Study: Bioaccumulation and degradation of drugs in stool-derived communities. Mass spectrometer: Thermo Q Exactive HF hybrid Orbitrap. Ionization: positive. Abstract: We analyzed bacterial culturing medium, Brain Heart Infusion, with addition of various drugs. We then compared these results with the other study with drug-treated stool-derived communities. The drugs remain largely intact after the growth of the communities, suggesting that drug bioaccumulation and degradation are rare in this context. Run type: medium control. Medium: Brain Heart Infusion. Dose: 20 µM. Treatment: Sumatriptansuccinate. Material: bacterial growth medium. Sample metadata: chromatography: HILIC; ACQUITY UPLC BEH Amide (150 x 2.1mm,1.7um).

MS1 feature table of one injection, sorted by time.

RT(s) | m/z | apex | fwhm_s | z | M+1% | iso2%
151 | 705.9498 | 7.2e5 | 2 | - | - | -
151 | 773.9371 | 7.0e5 | 2 | - | - | -
151 | 770.8512 | 6.8e5 | 3 | - | - | -
151 | 838.8375 | 6.5e5 | 3 | - | - | -
151 | 218.1515 | 5.4e5 | 4 | - | - | -
151 | 505.0736 | 5.2e5 | 2 | - | - | -
151 | 573.0608 | 4.8e5 | 2 | - | - | -
151 | 369.0987 | 4.4e5 | 2 | - | - | -
152 | 126.1366 | 3.5e6 | 3 | - | - | -
152 | 170.1004 | 9.2e5 | 2 | - | - | -
152 | 206.0400 | 8.1e5 | 2 | - | - | -
152 | 399.2353 | 7.9e5 | 4 | - | - | -
152 | 80.1314 | 7.2e5 | 3 | - | - | -
152 | 345.1011 | 7.0e5 | 3 | - | - | -
152 | 413.0884 | 4.5e5 | 2 | - | - | -
152 | 513.2325 | 4.2e5 | 3 | - | - | -
152 | 541.1679 | 4.2e5 | 2 | - | - | -
152 | 203.0767 | 3.9e5 | 2 | - | - | -
152 | 523.2111 | 3.8e5 | 2 | - | - | -
152 | 301.0747 | 2.7e6 | 2 | - | - | -
152 | 369.0622 | 1.4e6 | 2 | - | - | -
152 | 277.1135 | 1.0e6 | 3 | - | - | -
152 | 263.0980 | 7.9e5 | 3 | - | - | -
152 | 313.0748 | 7.1e5 | 2 | - | - | -
152 | 275.0616 | 6.5e5 | 2 | - | - | -
152 | 394.1590 | 6.2e5 | 3 | - | - | -
152 | 340.1846 | 5.9e5 | 2 | - | - | -
152 | 519.1862 | 5.7e5 | 2 | - | - | -
152 | 381.0624 | 5.3e5 | 2 | - | - | -
152 | 589.1467 | 5.0e5 | 2 | - | - | -
152 | 437.0498 | 4.7e5 | 2 | - | - | -
152 | 274.0274 | 4.4e5 | 2 | - | - | -
152 | 265.0595 | 4.1e5 | 2 | - | - | -
152 | 338.1694 | 4.1e5 | 4 | - | - | -
152 | 449.0493 | 3.7e5 | 2 | - | - | -
153 | 228.0220 | 2.4e6 | 2 | - | - | -
153 | 377.9762 | 2.3e6 | 2 | - | - | -
153 | 445.9636 | 1.5e6 | 2 | - | - | -
153 | 180.0743 | 1.4e6 | 3 | - | - | -
153 | 216.0220 | 1.3e6 | 2 | - | - | -
153 | 521.1598 | 8.8e5 | 2 | - | - | -
153 | 513.9511 | 8.3e5 | 2 | - | - | -
153 | 284.0092 | 5.7e5 | 2 | - | - | -
153 | 363.9967 | 5.6e5 | 2 | - | - | -
153 | 331.0853 | 5.1e5 | 2 | - | - | -
153 | 351.9970 | 4.3e5 | 2 | - | - | -
153 | 581.9383 | 4.2e5 | 2 | - | - | -
153 | 233.0873 | 4.6e6 | 3 | 1 | 9 | -
153 | 148.0345 | 3.2e6 | 3 | - | - | -
153 | 296.0094 | 1.9e6 | 2 | - | - | -
153 | 497.2045 | 1.6e6 | 3 | 1 | 23 | -
153 | 499.1776 | 1.5e6 | 3 | 1 | 32 | -
153 | 318.2024 | 1.2e6 | 2 | - | - | -
153 | 274.1762 | 8.8e5 | 4 | - | - | -
153 | 376.1871 | 8.6e5 | 5 | - | - | -
153 | 491.2501 | 8.0e5 | 3 | - | - | -
153 | 243.0775 | 7.7e5 | 4 | - | - | -
153 | 382.1954 | 6.5e5 | 3 | - | - | -
153 | 296.1584 | 6.2e5 | 4 | - | - | -
153 | 398.1275 | 6.0e5 | 2 | - | - | -
153 | 424.2170 | 4.5e5 | 4 | - | - | -
153 | 373.1588 | 4.5e5 | 4 | - | - | -
153 | 290.1090 | 4.4e5 | 4 | - | - | -
153 | 402.1242 | 4.2e5 | 2 | - | - | -
153 | 475.2225 | 2.6e6 | 3 | 1 | 23 | -
153 | 227.1027 | 2.2e6 | 3 | 1 | 12 | -
153 | 311.0591 | 1.9e6 | 2 | - | - | -
153 | 530.2338 | 1.8e6 | 2 | 1 | 29 | -
153 | 167.0816 | 1.5e6 | 4 | - | - | -
153 | 272.1606 | 1.3e6 | 3 | - | - | -
153 | 360.2131 | 1.1e6 | 3 | - | - | -
153 | 225.0347 | 1.1e6 | 3 | - | - | -
153 | 249.0848 | 9.9e5 | 3 | - | - | -
153 | 380.1431 | 9.8e5 | 2 | - | - | -
153 | 316.1870 | 9.8e5 | 6 | - | - | -
153 | 372.1766 | 8.0e5 | 3 | - | - | -
153 | 271.0402 | 7.0e5 | 2 | - | - | -
153 | 326.1693 | 6.5e5 | 6 | - | - | -
153 | 402.2348 | 6.5e5 | 5 | - | - | -
153 | 552.2158 | 6.4e5 | 2 | - | - | -
153 | 299.0589 | 5.9e5 | 2 | - | - | -
153 | 80.0499 | 5.5e5 | 4 | - | - | -
153 | 348.1595 | 5.4e5 | 5 | - | - | -
153 | 338.1189 | 5.3e5 | 3 | - | - | -
153 | 536.2692 | 5.2e5 | 3 | - | - | -
153 | 384.1119 | 5.2e5 | 3 | - | - | -
153 | 143.1180 | 4.8e5 | 4 | - | - | -
153 | 356.1798 | 4.4e5 | 5 | - | - | -
153 | 328.1502 | 4.2e5 | 2 | - | - | -
153 | 318.1487 | 4.2e5 | 3 | - | - | -
153 | 546.2595 | 3.8e5 | 2 | - | - | -
153 | 375.1876 | 3.7e5 | 4 | - | - | -
153 | 304.1244 | 3.7e5 | 3 | - | - | -
153 | 648.2636 | 3.6e5 | 3 | - | - | -
154 | 69.0340 | 3.5e6 | 3 | - | - | -
154 | 184.0945 | 3.1e6 | 3 | - | - | -
154 | 325.0385 | 2.6e6 | 2 | - | - | -
154 | 221.0956 | 1.9e6 | 4 | - | - | -
154 | 101.0601 | 1.9e6 | 3 | - | - | -
154 | 255.1318 | 1.3e6 | 6 | - | - | -
154 | 393.0260 | 1.3e6 | 2 | - | - | -
154 | 626.2800 | 1.2e6 | 3 | 1 | 34 | -
154 | 514.2871 | 9.2e5 | 3 | - | - | -
154 | 186.0874 | 6.7e5 | 3 | - | - | -
154 | 593.2541 | 6.5e5 | 3 | - | - | -
154 | 330.1400 | 5.8e5 | 3 | - | - | -
154 | 344.1454 | 5.4e5 | 2 | - | - | -
154 | 126.0221 | 5.4e5 | 2 | - | - | -
154 | 173.0922 | 5.3e5 | 5 | - | - | -
154 | 289.0772 | 4.7e5 | 2 | - | - | -
154 | 358.1975 | 4.7e5 | 5 | - | - | -
154 | 604.2978 | 4.4e6 | 3 | 1 | 34 | -
154 | 354.0774 | 3.2e6 | 2 | - | - | -
154 | 247.0803 | 2.5e6 | 4 | - | - | -
154 | 205.0684 | 2.2e6 | 2 | - | - | -
154 | 100.0760 | 2.1e6 | 4 | - | - | -
154 | 303.0565 | 1.9e6 | 2 | - | - | -
154 | 358.1610 | 1.5e6 | 3 | - | - | -
154 | 84.0812 | 1.2e6 | 4 | - | - | -
154 | 501.2194 | 1.1e6 | 3 | 1 | 37 | -
154 | 231.0976 | 8.8e5 | 3 | - | - | -
154 | 571.2725 | 8.4e5 | 3 | - | - | -
154 | 445.1930 | 7.9e5 | 5 | - | - | -
154 | 431.1882 | 7.9e5 | 2 | - | - | -
154 | 68.0500 | 7.1e5 | 3 | - | - | -
154 | 138.0526 | 6.8e5 | 2 | - | - | -
154 | 429.1979 | 3.8e5 | 2 | - | - | -
154 | 393.2112 | 3.5e5 | 2 | - | - | -
155 | 316.1368 | 2.3e6 | 4 | - | - | -
155 | 433.2423 | 2.1e6 | 5 | - | - | -
155 | 199.1078 | 1.8e6 | 3 | - | - | -
155 | 274.0913 | 1.7e6 | 1 | - | - | -
155 | 327.1165 | 1.5e6 | 2 | - | - | -
155 | 117.0680 | 1.4e6 | 3 | - | - | -
155 | 277.0897 | 1.0e6 | 2 | - | - | -
155 | 209.0921 | 8.9e5 | 5 | - | - | -
155 | 628.3307 | 8.8e5 | 3 | - | - | -
155 | 518.2460 | 6.2e5 | 2 | - | - | -
155 | 477.2374 | 5.7e5 | 4 | - | - | -
155 | 244.0796 | 5.6e5 | 2 | - | - | -
155 | 405.2123 | 5.4e5 | 2 | - | - | -
155 | 418.1458 | 5.1e5 | 2 | - | - | -
155 | 373.2812 | 4.7e6 | 2 | 1 | 18 | -
155 | 225.0984 | 4.3e6 | 2 | - | - | -
155 | 312.1532 | 3.0e6 | 2 | - | - | -
155 | 229.1184 | 2.2e6 | 3 | - | - | -
155 | 282.1427 | 2.0e6 | 4 | - | - | -
155 | 371.2292 | 1.7e6 | 3 | 1 | 18 | -
155 | 365.1799 | 1.4e6 | 2 | - | - | -
155 | 381.2114 | 1.2e6 | 2 | - | - | -
155 | 275.1005 | 9.3e5 | 2 | - | - | -
155 | 379.1955 | 8.0e5 | 1 | - | - | -
155 | 510.2328 | 7.4e5 | 3 | - | - | -
155 | 326.1823 | 7.4e5 | 4 | - | - | -
155 | 153.0660 | 7.0e5 | 3 | - | - | -
155 | 650.3119 | 6.2e5 | 2 | - | - | -
155 | 499.2202 | 5.8e5 | 2 | - | - | -
155 | 462.2335 | 5.6e5 | 2 | - | - | -
155 | 395.1905 | 4.8e5 | 2 | - | - | -
155 | 575.3166 | 4.5e5 | 2 | - | - | -
155 | 383.2289 | 4.5e5 | 3 | - | - | -
155 | 212.0918 | 4.4e5 | 2 | - | - | -
155 | 353.1803 | 4.0e5 | 6 | - | - | -
155 | 211.0691 | 3.8e5 | 3 | - | - | -
155 | 706.3748 | 3.3e6 | 2 | 1 | 45 | -
155 | 281.0745 | 2.4e6 | 2 | - | - | -
155 | 329.1820 | 2.3e6 | 6 | - | - | -
155 | 130.0500 | 1.7e6 | 6 | - | - | -
155 | 325.1486 | 1.6e6 | 2 | - | - | -
155 | 354.1645 | 1.5e6 | 3 | - | - | -
155 | 607.3068 | 1.3e6 | 2 | 1 | 31 | -
155 | 276.1444 | 1.3e6 | 3 | - | - | -
155 | 378.1275 | 1.3e6 | 2 | - | - | -
155 | 128.0708 | 1.2e6 | 9 | - | - | -
155 | 236.9982 | 1.0e6 | 2 | - | - | -
155 | 359.2291 | 1.0e6 | 3 | - | - | -
155 | 553.3347 | 8.0e5 | 4 | - | - | -
155 | 421.2558 | 7.7e5 | 2 | - | - | -
155 | 368.1802 | 7.4e5 | 2 | - | - | -
155 | 463.2176 | 7.2e5 | 2 | - | - | -
155 | 329.2184 | 7.1e5 | 2 | - | - | -
155 | 218.1135 | 6.9e5 | 2 | - | - | -
155 | 174.0874 | 6.3e5 | 5 | - | - | -
155 | 347.1564 | 6.2e5 | 2 | - | - | -
155 | 324.1553 | 5.9e5 | 3 | - | - | -
155 | 467.1749 | 5.6e5 | 4 | - | - | -
155 | 281.1134 | 5.5e5 | 2 | - | - | -
155 | 224.0919 | 4.2e5 | 2 | - | - | -
155 | 139.0979 | 4.1e5 | 2 | - | - | -
155 | 763.3330 | 3.9e5 | 2 | - | - | -
155 | 305.1346 | 3.8e5 | 3 | - | - | -
156 | 253.1185 | 4.3e6 | 2 | 1 | 14 | -
156 | 144.1020 | 4.1e6 | 2 | - | - | -
156 | 207.0799 | 4.1e6 | 2 | - | - | -
156 | 346.1976 | 4.0e6 | 2 | - | - | -
156 | 303.1663 | 3.8e6 | 2 | - | - | -
156 | 356.1454 | 3.5e6 | 2 | 1 | 18 | -
156 | 251.1061 | 2.9e6 | 2 | - | - | -
156 | 295.1290 | 2.6e6 | 2 | - | - | -
156 | 690.3438 | 2.6e6 | 2 | 1 | 37 | -
156 | 343.1978 | 2.4e6 | 11 | 1 | 20 | -
156 | 728.3054 | 1.9e6 | 3 | 1 | 39 | -
156 | 310.1763 | 1.7e6 | 2 | - | - | -
156 | 148.0969 | 1.7e6 | 3 | - | - | -
156 | 330.1660 | 1.6e6 | 2 | - | - | -
156 | 330.1297 | 1.4e6 | 2 | - | - | -
156 | 557.8192 | 1.4e6 | 2 | 2 | 60 | -
156 | 472.2049 | 1.3e6 | 2 | - | - | -
156 | 102.0553 | 1.2e6 | 2 | - | - | -
156 | 217.1184 | 1.1e6 | 4 | - | - | -
156 | 334.1975 | 1.1e6 | 3 | - | - | -
156 | 479.2980 | 1.0e6 | 2 | - | - | -
156 | 447.2600 | 1.0e6 | 2 | - | - | -
156 | 395.2030 | 1.0e6 | 3 | - | - | -
156 | 430.2663 | 9.8e5 | 2 | - | - | -
156 | 470.3340 | 9.5e5 | 2 | - | - | -
156 | 342.1640 | 9.4e5 | 2 | - | - | -
156 | 291.1551 | 9.1e5 | 3 | - | - | -
156 | 198.0974 | 9.0e5 | 2 | - | - | -
156 | 201.1234 | 8.7e5 | 7 | - | - | -
156 | 293.1133 | 8.2e5 | 2 | - | - | -
156 | 333.1558 | 7.9e5 | 2 | - | - | -
156 | 561.2859 | 7.8e5 | 2 | - | - | -
156 | 542.2465 | 7.1e5 | 2 | - | - | -
156 | 417.2344 | 6.6e5 | 6 | - | - | -
156 | 144.0656 | 6.4e5 | 2 | - | - | -
156 | 229.1295 | 5.8e5 | 2 | - | - | -
156 | 111.5895 | 5.7e5 | 3 | - | - | -
156 | 148.0605 | 5.7e5 | 4 | - | - | -
156 | 401.2395 | 5.6e5 | 3 | - | - | -
156 | 160.0969 | 5.6e5 | 3 | - | - | -
156 | 422.2138 | 5.6e5 | 1 | - | - | -
156 | 215.0163 | 5.0e5 | 2 | - | - | -
156 | 230.0960 | 4.9e5 | 2 | - | - | -
156 | 180.0866 | 4.8e5 | 4 | - | - | -
156 | 677.3987 | 4.7e5 | 2 | - | - | -
156 | 380.1817 | 4.7e5 | 2 | - | - | -
156 | 419.2440 | 4.7e5 | 2 | - | - | -
156 | 367.1957 | 4.5e5 | 3 | - | - | -
156 | 557.3297 | 4.5e5 | 4 | - | - | -
156 | 281.1610 | 4.3e5 | 3 | - | - | -
156 | 405.2346 | 3.8e5 | 4 | - | - | -
156 | 413.2027 | 3.6e5 | 2 | - | - | -
156 | 173.1286 | 3.5e5 | 7 | - | - | -
156 | 456.2565 | 3.5e5 | 2 | - | - | -
156 | 488.2510 | 4.7e6 | 2 | 1 | 27 | -
156 | 134.0813 | 3.8e6 | 2 | - | - | -
156 | 454.2663 | 3.1e6 | 2 | 1 | 23 | -
156 | 603.3138 | 2.8e6 | 4 | 1 | 35 | 10
156 | 345.2133 | 2.1e6 | 2 | - | - | -
156 | 190.1074 | 2.0e6 | 3 | - | - | -
156 | 391.1975 | 1.8e6 | 2 | - | - | -
156 | 197.0895 | 1.8e6 | 2 | - | - | -
156 | 213.1234 | 1.6e6 | 5 | - | - | -
156 | 664.3276 | 1.4e6 | 2 | - | - | -
156 | 400.2190 | 1.3e6 | 6 | - | - | -
156 | 373.2083 | 1.3e6 | 5 | - | - | -
156 | 776.3468 | 1.2e6 | 2 | 1 | 54 | -
156 | 337.1608 | 1.1e6 | 2 | - | - | -
156 | 403.2188 | 8.8e5 | 7 | - | - | -
156 | 365.1924 | 8.3e5 | 2 | - | - | -
156 | 366.1652 | 8.3e5 | 3 | - | - | -
156 | 157.0973 | 7.9e5 | 3 | - | - | -
156 | 429.2343 | 7.5e5 | 2 | - | - | -
156 | 375.2239 | 7.3e5 | 3 | - | - | -
156 | 377.1926 | 6.8e5 | 3 | - | - | -
156 | 227.1391 | 6.0e5 | 2 | - | - | -
156 | 527.3188 | 5.5e5 | 3 | - | - | -
156 | 88.0761 | 5.2e5 | 3 | - | - | -
156 | 378.1690 | 5.0e5 | 2 | - | - | -
156 | 322.1431 | 4.6e5 | 2 | - | - | -
156 | 497.2542 | 4.3e5 | 2 | - | - | -
156 | 459.2450 | 4.3e5 | 3 | - | - | -
156 | 460.2769 | 4.0e5 | 2 | - | - | -
157 | 129.1024 | 3.6e6 | 2 | - | - | -
157 | 351.1763 | 2.7e6 | 4 | 1 | 15 | -
157 | 304.1867 | 2.2e6 | 2 | 1 | 18 | -
157 | 148.0427 | 1.2e6 | 2 | - | - | -
157 | 471.1890 | 1.0e6 | 3 | - | - | -
157 | 471.2198 | 5.7e5 | 2 | - | - | -
157 | 310.1398 | 5.3e5 | 4 | - | - | -
157 | 339.1651 | 5.2e5 | 4 | - | - | -
157 | 417.1916 | 5.2e5 | 2 | - | - | -
157 | 405.1797 | 5.1e5 | 2 | - | - | -
157 | 316.1268 | 4.7e5 | 3 | - | - | -
157 | 240.1343 | 4.3e5 | 3 | - | - | -
157 | 206.1653 | 3.8e5 | 2 | - | - | -
157 | 775.4043 | 3.4e5 | 3 | - | - | -
157 | 481.2278 | 3.3e5 | 2 | - | - | -
157 | 127.0504 | 3.0e6 | 2 | - | - | -
157 | 387.2714 | 2.4e6 | 2 | 1 | 26 | -
157 | 401.2872 | 2.3e6 | 5 | 1 | 22 | -
157 | 385.2195 | 2.3e6 | 2 | 1 | 18 | -
157 | 578.2491 | 2.2e6 | 2 | 1 | 29 | -
157 | 302.1712 | 1.8e6 | 3 | - | - | -
157 | 763.9137 | 1.3e6 | 4 | 2 | 95 | -
157 | 447.2440 | 1.1e6 | 3 | - | - | -
157 | 366.1776 | 9.5e5 | 2 | - | - | -
157 | 594.3241 | 8.1e5 | 3 | 1 | 32 | -
157 | 776.4247 | 7.7e5 | 2 | 2 | 82 | -
157 | 349.2081 | 7.1e5 | 2 | - | - | -
157 | 471.2562 | 6.8e5 | 3 | - | - | -
157 | 298.1377 | 5.6e5 | 5 | - | - | -
157 | 446.2606 | 5.5e5 | 3 | - | - | -
157 | 785.4400 | 5.4e5 | 2 | - | - | -
157 | 284.1607 | 5.0e5 | 2 | - | - | -
157 | 568.2726 | 5.0e5 | 2 | - | - | -
157 | 188.1048 | 4.0e5 | 2 | - | - | -
157 | 122.0813 | 3.7e5 | 2 | - | - | -
157 | 472.2767 | 3.3e5 | 5 | - | - | -
157 | 169.0972 | 4.2e6 | 3 | - | - | -
157 | 283.1273 | 3.8e6 | 4 | 1 | 11 | -
157 | 312.1111 | 2.5e6 | 5 | 1 | 12 | -
157 | 258.1449 | 2.2e6 | 2 | - | - | -
157 | 407.2289 | 1.9e6 | 3 | - | - | -
157 | 336.1588 | 1.6e6 | 2 | - | - | -
157 | 506.2983 | 1.3e6 | 4 | 1 | 26 | -
157 | 285.1446 | 1.1e6 | 4 | - | - | -
157 | 409.1822 | 1.0e6 | 2 | - | - | -
157 | 65.2854 | 9.1e5 | 3 | - | - | -
157 | 632.3221 | 8.8e5 | 2 | - | - | -
157 | 152.0706 | 8.5e5 | 3 | - | - | -
157 | 477.2193 | 8.3e5 | 2 | - | - | -
157 | 355.1977 | 8.2e5 | 4 | - | - | -
157 | 413.2394 | 8.2e5 | 5 | - | - | -
157 | 391.1825 | 7.9e5 | 2 | - | - | -
157 | 520.2974 | 7.3e5 | 2 | - | - | -
157 | 314.1348 | 7.0e5 | 2 | - | - | -
157 | 112.0997 | 7.0e5 | 3 | - | - | -
157 | 65.2865 | 6.6e5 | 3 | - | - | -
157 | 288.1190 | 6.6e5 | 2 | - | - | -
157 | 256.1293 | 6.2e5 | 3 | - | - | -
157 | 435.2717 | 5.4e5 | 3 | - | - | -
157 | 821.3862 | 5.1e5 | 2 | - | - | -
157 | 505.2140 | 4.6e5 | 2 | - | - | -
157 | 513.3034 | 4.6e5 | 4 | - | - | -
157 | 262.1416 | 3.6e5 | 3 | - | - | -
158 | 303.1453 | 4.1e6 | 2 | - | - | -
158 | 856.4416 | 4.0e6 | 2 | 1 | 38 | 14
158 | 247.1401 | 2.2e6 | 2 | - | - | -
158 | 761.4371 | 1.1e6 | 4 | 2 | 98 | -
158 | 878.4227 | 9.5e5 | 2 | - | - | -
158 | 408.1982 | 8.8e5 | 4 | - | - | -
158 | 663.3823 | 4.7e5 | 2 | - | - | -
158 | 600.2673 | 4.5e5 | 2 | - | - | -
158 | 273.1447 | 3.9e5 | 12 | - | - | -
158 | 528.2802 | 3.6e5 | 2 | - | - | -
158 | 378.2264 | 3.4e5 | 2 | - | - | -
158 | 279.1374 | 4.5e6 | 2 | - | - | -
158 | 277.0854 | 3.9e6 | 2 | 1 | 11 | -
158 | 578.2855 | 2.6e6 | 2 | 1 | 28 | -
158 | 310.1674 | 1.1e6 | 5 | - | - | -
158 | 319.1697 | 8.7e5 | 7 | - | - | -
158 | 265.1217 | 7.7e5 | 2 | - | - | -
158 | 329.1459 | 6.0e5 | 2 | - | - | -
158 | 145.0971 | 4.8e5 | 2 | - | - | -
158 | 484.3248 | 4.7e5 | 6 | - | - | -
158 | 535.2503 | 4.7e5 | 2 | - | - | -
158 | 376.1539 | 4.5e5 | 4 | - | - | -
158 | 171.1129 | 4.4e5 | 2 | - | - | -
158 | 534.2595 | 4.0e5 | 2 | - | - | -
159 | 276.1555 | 4.6e6 | 5 | 1 | 13 | -
159 | 366.2138 | 3.2e6 | 3 | - | - | -
159 | 337.6792 | 1.9e6 | 3 | 2 | 42 | -
159 | 280.0907 | 1.4e6 | 2 | - | - | -
159 | 239.1503 | 1.0e6 | 3 | - | - | -
159 | 341.1821 | 9.4e5 | 2 | - | - | -
159 | 171.0765 | 9.4e5 | 2 | - | - | -
159 | 368.2295 | 8.5e5 | 5 | - | - | -
159 | 393.2498 | 7.6e5 | 2 | - | - | -
159 | 280.1296 | 6.8e5 | 2 | - | - | -
159 | 517.2620 | 6.7e5 | 2 | - | - | -
159 | 519.3139 | 5.8e5 | 2 | - | - | -
159 | 500.2715 | 5.5e5 | 6 | - | - | -
159 | 626.8696 | 5.2e5 | 3 | - | - | -
159 | 340.1982 | 5.2e5 | 3 | - | - | -
159 | 241.0815 | 4.9e5 | 7 | - | - | -
159 | 848.9298 | 4.7e5 | 2 | 2 | 152 | -
159 | 355.1612 | 4.6e5 | 2 | - | - | -
159 | 342.1555 | 4.6e5 | 2 | - | - | -
159 | 228.0980 | 4.5e5 | 3 | - | - | -
159 | 288.1667 | 4.1e5 | 2 | - | - | -
159 | 367.1701 | 4.0e5 | 4 | - | - | -
159 | 556.3094 | 3.9e5 | 4 | - | - | -
159 | 251.2230 | 3.9e5 | 2 | - | - | -
159 | 126.0551 | 3.3e5 | 6 | - | - | -
159 | 237.0905 | 3.8e6 | 2 | - | - | -
159 | 504.2466 | 1.9e6 | 3 | 1 | 34 | -
159 | 194.1653 | 1.3e6 | 3 | - | - | -
159 | 447.2275 | 1.1e6 | 2 | - | - | -
159 | 433.1935 | 1.0e6 | 2 | - | - | -
159 | 74.9268 | 1.0e6 | 2 | - | - | -
159 | 198.0737 | 8.5e5 | 2 | - | - | -
159 | 259.1290 | 8.2e5 | 7 | - | - | -
159 | 216.0978 | 8.2e5 | 2 | - | - | -
159 | 104.5818 | 7.5e5 | 4 | - | - | -
159 | 400.1984 | 6.7e5 | 2 | - | - | -
159 | 65.0394 | 6.0e5 | 3 | - | - | -
159 | 557.2755 | 5.0e5 | 2 | - | - | -
159 | 74.9282 | 5.0e5 | 2 | - | - | -
